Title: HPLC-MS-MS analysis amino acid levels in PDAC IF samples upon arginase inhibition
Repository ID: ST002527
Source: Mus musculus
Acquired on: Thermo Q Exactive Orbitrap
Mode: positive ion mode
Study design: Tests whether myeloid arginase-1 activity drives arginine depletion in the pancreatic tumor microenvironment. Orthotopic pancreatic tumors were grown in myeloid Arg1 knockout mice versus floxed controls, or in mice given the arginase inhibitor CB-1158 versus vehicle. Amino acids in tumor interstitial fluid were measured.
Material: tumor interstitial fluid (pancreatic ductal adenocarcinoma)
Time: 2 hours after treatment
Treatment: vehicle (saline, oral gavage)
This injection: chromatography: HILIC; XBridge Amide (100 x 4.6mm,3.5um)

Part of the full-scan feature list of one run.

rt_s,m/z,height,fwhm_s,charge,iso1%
501,217.118,1.1e5,9,-,-
501,292.102,1.0e5,9,-,-
501,122.964,7.3e4,9,-,-
501,147.084,7.1e4,22,-,-
501,252.972,5.1e4,9,-,-
501,184.180,4.5e4,16,-,-
501,217.104,4.1e4,13,-,-
502,148.004,7.0e5,6,-,-
502,167.048,5.2e5,6,-,-
502,185.959,4.2e5,4,-,-
502,169.986,2.2e5,4,-,-
502,138.055,1.9e5,4,-,-
502,267.133,1.7e5,10,-,-
502,332.094,1.7e5,7,-,-
502,244.094,1.6e5,13,-,-
502,272.977,1.3e5,9,-,-
502,274.092,8.6e4,9,-,-
502,300.201,4.0e4,12,-,-
502,281.054,3.9e4,10,-,-
504,162.088,5.1e5,16,-,-
504,178.971,3.3e5,10,-,-
504,112.023,2.0e5,14,-,-
504,194.945,1.6e5,7,-,-
504,92.016,1.5e5,10,-,-
504,75.057,1.3e5,45,-,-
504,102.091,1.2e5,36,-,-
504,153.991,1.1e5,9,-,-
504,268.966,8.5e4,7,-,-
504,125.021,6.7e4,9,-,-
505,162.997,2.8e5,9,-,-
505,114.055,1.4e5,11,-,-
505,164.092,1.1e5,28,-,-
505,93.065,8.7e4,10,-,-
505,154.000,8.5e4,10,-,-
507,134.018,6.9e5,10,-,-
507,149.993,6.1e5,11,-,-
507,265.212,5.1e5,10,-,-
507,220.165,2.7e5,10,-,-
507,165.966,2.4e5,11,-,-
507,163.079,2.0e5,19,-,-
507,161.155,1.4e5,16,-,-
507,111.030,1.2e5,13,-,-
507,80.049,1.1e5,76,-,-
507,96.044,1.0e5,58,-,-
508,192.014,6.3e5,11,-,-
508,367.149,4.7e5,11,1,29
508,298.175,4.4e5,13,-,-
508,135.088,2.0e5,16,-,-
508,271.071,1.7e5,10,-,-
508,85.028,9.1e4,11,-,-
508,106.046,8.5e4,35,-,-
508,161.825,8.2e4,10,-,-
508,113.071,7.0e4,39,-,-
510,162.035,6.5e5,11,-,-
510,132.021,5.8e5,10,-,-
510,132.093,5.6e5,16,-,-
510,416.197,3.4e5,9,-,-
510,432.170,2.5e5,7,-,-
510,187.126,1.8e5,20,-,-
510,230.044,1.8e5,10,-,-
510,103.039,1.3e5,11,-,-
510,307.109,1.1e5,6,-,-
511,164.119,5.2e5,10,-,-
511,152.022,4.4e5,11,-,-
511,176.041,4.2e5,13,-,-
511,162.127,3.8e5,13,-,-
511,264.143,3.3e5,11,-,-
511,91.052,2.8e5,13,-,-
511,207.988,2.2e5,11,-,-
511,171.029,2.0e5,9,-,-
511,323.083,1.4e5,8,-,-
511,87.078,1.2e5,10,-,-
511,163.075,1.1e5,11,-,-
511,389.131,6.3e4,11,-,-
511,80.993,5.2e4,39,-,-
513,60.045,8.3e5,285,-,-
513,162.189,6.3e5,14,-,-
513,90.058,4.0e5,13,-,-
513,169.040,1.5e5,7,-,-
513,72.055,1.3e5,14,-,-
513,90.086,1.3e5,14,-,-
513,315.163,1.1e5,9,-,-
513,100.112,8.7e4,39,-,-
513,115.050,7.0e4,13,-,-
514,162.136,4.5e5,6,-,-
514,90.057,4.1e5,16,-,-
514,180.003,2.7e5,10,-,-
514,90.059,1.6e5,9,-,-
514,90.064,9.9e4,10,-,-
514,90.045,9.4e4,16,-,-
514,177.074,8.9e4,10,-,-
514,290.159,6.8e4,7,-,-
515,190.129,8.9e5,17,-,-
515,411.161,7.7e5,7,1,14
515,427.134,4.0e5,7,-,-
515,138.074,2.5e5,24,-,-
515,255.064,2.5e5,9,-,-
515,164.029,2.3e5,9,-,-
515,132.786,1.9e5,11,-,-
515,131.372,1.7e5,10,-,-
515,185.014,1.6e5,7,-,-
515,419.314,1.2e5,60,-,-
515,290.134,1.1e5,6,-,-
515,329.192,1.1e5,6,-,-
515,313.108,1.1e5,16,-,-
515,231.170,1.0e5,10,-,-
515,158.117,8.6e4,20,-,-
517,107.065,7.7e5,17,-,-
517,78.067,6.5e5,11,-,-
517,124.072,5.4e5,11,-,-
517,124.079,1.9e5,7,-,-
517,378.068,1.6e5,9,-,-
517,384.149,1.3e5,14,-,-
517,127.080,1.1e5,10,-,-
517,362.095,8.7e4,6,-,-
517,160.116,8.0e4,10,-,-
517,71.071,7.5e4,14,-,-
518,419.214,7.4e5,10,1,18
518,144.102,2.8e5,17,-,-
518,190.143,1.8e5,14,-,-
518,208.061,1.5e5,7,-,-
518,189.558,1.3e5,10,-,-
520,249.155,5.7e5,9,-,-
520,86.096,5.2e5,6,-,-
520,146.092,5.1e5,16,-,-
520,198.123,5.0e5,11,-,-
520,84.064,3.2e5,49,-,-
520,356.076,2.3e5,10,-,-
520,221.018,2.3e5,13,-,-
520,237.180,1.5e5,10,-,-
520,106.046,6.0e4,10,-,-
521,375.163,7.1e5,10,-,-
521,262.128,6.9e5,9,-,-
521,277.083,5.5e5,7,-,-
521,148.052,4.7e5,13,-,-
521,405.634,3.3e5,4,-,-
521,284.106,2.7e5,10,-,-
521,191.102,2.5e5,9,-,-
521,403.194,2.1e5,7,-,-
521,252.144,1.9e5,12,-,-
521,276.143,1.5e5,6,-,-
521,465.099,1.5e5,12,-,-
521,71.072,1.5e5,7,-,-
521,408.642,1.4e5,7,-,-
521,231.097,1.3e5,13,-,-
521,174.063,1.2e5,7,-,-
521,154.100,9.6e4,13,-,-
521,217.154,9.6e4,10,-,-
521,64.777,9.5e4,9,-,-
521,150.112,9.5e4,27,-,-
522,124.999,7.3e5,11,-,-
522,64.526,6.9e5,11,-,-
522,129.066,5.5e5,16,-,-
522,173.092,2.6e5,19,-,-
522,470.225,2.1e5,9,-,-
522,386.167,1.8e5,8,-,-
522,192.024,1.6e5,13,-,-
522,394.173,1.3e5,9,-,-
522,290.086,1.2e5,7,-,-
522,60.080,6.5e4,27,-,-
522,119.058,6.5e4,9,-,-
524,90.091,8.0e5,17,-,-
524,258.160,3.9e5,10,-,-
524,257.995,1.8e5,10,-,-
524,98.983,1.5e5,11,-,-
524,101.034,9.4e4,9,-,-
524,110.060,9.1e4,30,-,-
525,147.069,6.9e5,9,-,-
525,336.087,6.2e5,10,-,-
525,130.044,3.9e5,7,-,-
525,131.034,3.8e5,7,-,-
525,362.083,3.4e5,9,-,-
525,117.066,2.7e5,13,-,-
525,189.123,2.5e5,12,-,-
525,86.060,2.2e5,36,-,-
525,486.219,1.9e5,10,-,-
525,89.055,1.8e5,12,-,-
525,153.077,1.4e5,10,-,-
525,98.983,1.4e5,10,-,-
525,262.201,1.3e5,16,-,-
525,172.060,1.1e5,7,-,-
525,157.097,1.1e5,27,-,-
525,175.110,9.5e4,19,-,-
525,135.060,8.9e4,7,-,-
525,348.089,8.6e4,9,-,-
525,208.162,8.0e4,23,-,-
525,74.015,7.7e4,16,-,-
527,149.057,8.5e5,10,-,-
527,128.070,4.8e5,75,-,-
527,473.164,4.3e5,9,-,-
527,213.123,4.1e5,17,-,-
527,147.055,2.8e5,12,-,-
527,357.212,2.0e5,13,-,-
527,364.063,1.5e5,13,-,-
527,236.992,1.5e5,14,-,-
527,227.033,1.4e5,9,-,-
527,98.058,1.3e5,14,-,-
527,404.206,9.7e4,30,-,-
527,127.087,7.7e4,33,-,-
528,219.097,4.9e5,9,-,-
